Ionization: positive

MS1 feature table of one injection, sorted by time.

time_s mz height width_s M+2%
5 159.969 1.7e1 4 -
6 145.934 2.1e1 4 -
6 142.959 1.0e1 3 -
6 139.974 1.0e1 5 -
7 111.026 1.0e1 5 -
9 158.007 1.4e1 7 -
9 115.972 1.1e1 5 -
11 114.973 1.2e1 5 -
12 135.946 9.1e0 6 -
13 117.940 1.9e1 9 -
15 143.965 2.2e1 6 -
15 107.955 9.9e0 3 -
16 118.945 1.5e1 7 -
16 158.009 1.3e1 9 -
18 111.028 1.1e1 3 -
18 145.935 3.0e1 14 -
18 186.964 2.7e1 6 -
18 142.970 1.5e1 3 -
20 114.970 1.3e1 4 -
22 143.967 1.7e1 6 -
23 102.017 9.1e0 9 -
24 112.959 1.0e1 7 -
25 158.006 1.3e1 5 -
27 143.963 2.1e1 4 -
28 145.931 1.8e1 4 -
28 117.939 2.9e1 13 -
31 145.939 2.7e1 4 -
31 158.008 1.6e1 9 -
31 241.891 1.3e1 5 -
31 114.973 1.2e1 4 -
32 186.960 2.8e1 12 -
33 112.959 9.6e0 5 -
34 186.964 2.9e1 9 -
34 142.961 1.0e1 4 -
35 117.938 2.4e1 6 -
35 158.007 1.4e1 7 -
35 107.956 1.0e1 5 -
37 135.949 1.3e1 8 -
38 128.956 3.4e1 4 -
39 130.970 4.8e1 17 -
40 118.947 1.5e1 12 -
41 129.143 1.4e1 5 -
42 445.841 3.7e1 4 -
42 185.970 3.2e1 3 -
42 838.833 1.7e1 3 -
42 725.884 1.6e1 4 -
42 109.920 1.1e1 3 -
43 452.905 4.9e1 3 -
43 611.902 4.4e1 3 -
43 610.889 4.4e1 4 -
43 123.046 4.3e1 4 -
43 110.268 4.2e1 3 -
43 451.912 4.1e1 3 -
43 498.917 4.1e1 4 -
43 298.949 3.8e1 3 -
43 785.830 3.6e1 4 -
43 129.027 3.3e1 5 -
43 682.845 3.2e1 3 -
43 753.865 3.1e1 3 -
43 615.863 3.0e1 3 -
43 125.043 2.6e1 4 -
43 684.821 2.1e1 3 -
43 681.835 1.9e1 3 -
43 203.975 1.9e1 4 -
43 870.329 1.6e1 3 -
43 983.811 1.4e1 2 -
43 101.027 1.2e1 4 -
43 244.954 9.3e0 4 -
43 450.910 4.8e1 4 -
43 483.862 4.1e1 3 -
43 754.863 3.7e1 3 -
43 152.041 3.5e1 3 -
43 116.991 2.9e1 3 -
43 285.899 2.9e1 3 -
43 232.934 2.2e1 3 -
43 728.854 2.2e1 2 -
43 472.836 2.1e1 3 -
43 730.834 1.5e1 4 -
43 941.806 1.4e1 3 -
43 102.024 1.4e1 4 -
43 656.830 1.3e1 3 -
43 885.796 9.7e0 3 -
44 226.999 4.4e1 3 -
44 149.959 2.2e1 4 -
44 263.943 3.4e1 3 -
44 105.009 3.2e1 3 -
44 367.880 2.7e1 3 -
44 145.947 2.0e1 3 -
44 468.915 1.6e1 3 -
48 802.579 4.7e1 2 -
48 884.573 5.0e1 3 -
48 866.574 4.3e1 2 -
50 604.668 3.8e1 2 -
51 131.057 4.9e1 4 -
52 252.981 4.0e1 4 -
52 120.070 3.7e1 7 -
52 388.912 2.0e1 5 -
53 221.030 1.7e1 3 -
55 351.073 3.6e1 4 -
56 525.164 5.1e1 3 -
56 441.108 5.0e1 2 -
56 115.043 1.8e1 3 -
56 152.062 4.1e1 3 -
56 112.053 4.0e1 3 -
56 175.118 3.9e1 3 -
56 448.174 3.6e1 4 -
56 106.051 1.7e1 3 -
57 217.133 4.5e1 2 -
57 631.148 2.5e1 3 -
57 720.091 2.1e1 3 -
57 323.085 1.4e1 3 -
57 189.041 1.3e1 3 -
57 134.050 4.0e1 5 -
57 265.022 3.9e1 4 -
57 777.135 2.6e1 4 -
58 776.128 2.5e1 4 -
58 386.037 2.5e1 3 -
58 537.090 2.6e1 5 -
59 501.043 4.1e1 3 -
59 157.017 3.4e1 9 -
59 433.031 2.1e1 4 -
60 396.036 3.8e1 7 -
60 261.051 3.2e1 4 -
60 210.945 2.8e1 5 -
60 531.071 2.6e1 4 -
61 495.022 3.0e1 5 -
61 367.109 1.5e1 3 -
61 105.112 1.4e1 2 -
61 115.043 1.0e1 7 -
62 230.999 1.4e1 6 -
64 393.983 1.0e1 5 -
64 348.080 2.6e1 8 -
64 157.013 2.5e1 9 -
65 205.954 2.4e1 5 -
66 382.084 4.3e1 5 -
66 177.963 1.0e1 5 -
67 391.982 1.4e1 5 -
67 291.020 1.2e1 4 -
67 321.971 2.4e1 4 -
67 245.000 1.8e1 3 -
67 231.973 1.8e1 4 -
68 169.017 4.7e1 6 -
68 227.022 3.5e1 8 -
68 125.024 1.4e1 7 -
68 118.091 4.8e1 6 -
68 243.992 1.7e1 5 -
69 286.928 1.4e1 7 -
70 205.956 2.1e1 4 -
70 113.971 1.8e1 4 -
70 113.027 1.5e1 11 -
70 143.036 1.3e1 10 -
70 141.023 1.1e1 10 -
71 145.966 1.2e1 6 -
72 128.958 1.8e1 11 -
73 247.051 2.2e1 6 -
73 383.087 1.2e1 6 -
74 115.042 1.2e1 4 -
75 514.141 1.6e1 3 -
75 102.057 9.5e0 5 -
76 277.106 2.6e1 3 -
77 152.061 3.7e1 6 -
78 460.212 2.0e1 3 -
78 308.097 4.6e1 2 -
78 247.045 1.5e1 10 -
78 191.023 1.2e1 3 -
78 116.074 9.1e0 6 -
79 136.067 4.8e1 4 -
79 261.061 2.7e1 3 -
79 112.053 2.2e1 2 -
79 147.078 1.8e1 4 -
79 115.049 1.6e1 4 -
80 307.083 1.7e1 4 -
80 128.955 2.3e1 19 -
81 263.020 2.6e1 3 -
81 147.029 1.0e1 2 -
82 130.054 1.9e1 9 -
82 189.048 1.1e1 6 -
83 134.047 1.3e1 5 -
84 269.976 2.3e1 8 -
84 215.025 2.2e1 5 -
85 419.970 3.6e1 4 -
85 104.056 3.6e1 6 -
85 191.021 1.4e1 4 -
86 465.985 1.3e1 4 -
86 123.057 1.2e1 5 -
87 263.958 1.0e1 6 -
87 320.146 1.3e1 4 -
87 143.964 1.1e1 7 -
88 406.991 1.1e1 3 -
89 463.997 1.3e1 4 -
89 113.028 4.7e1 8 -
89 143.037 3.3e1 6 -
89 694.912 1.5e1 4 -
89 364.067 9.5e0 9 -
90 462.978 3.3e1 4 -
90 123.009 1.8e1 6 -
90 391.998 1.7e1 4 -
90 113.026 4.8e1 6 -
90 141.022 3.7e1 7 -
90 291.956 2.0e1 4 -
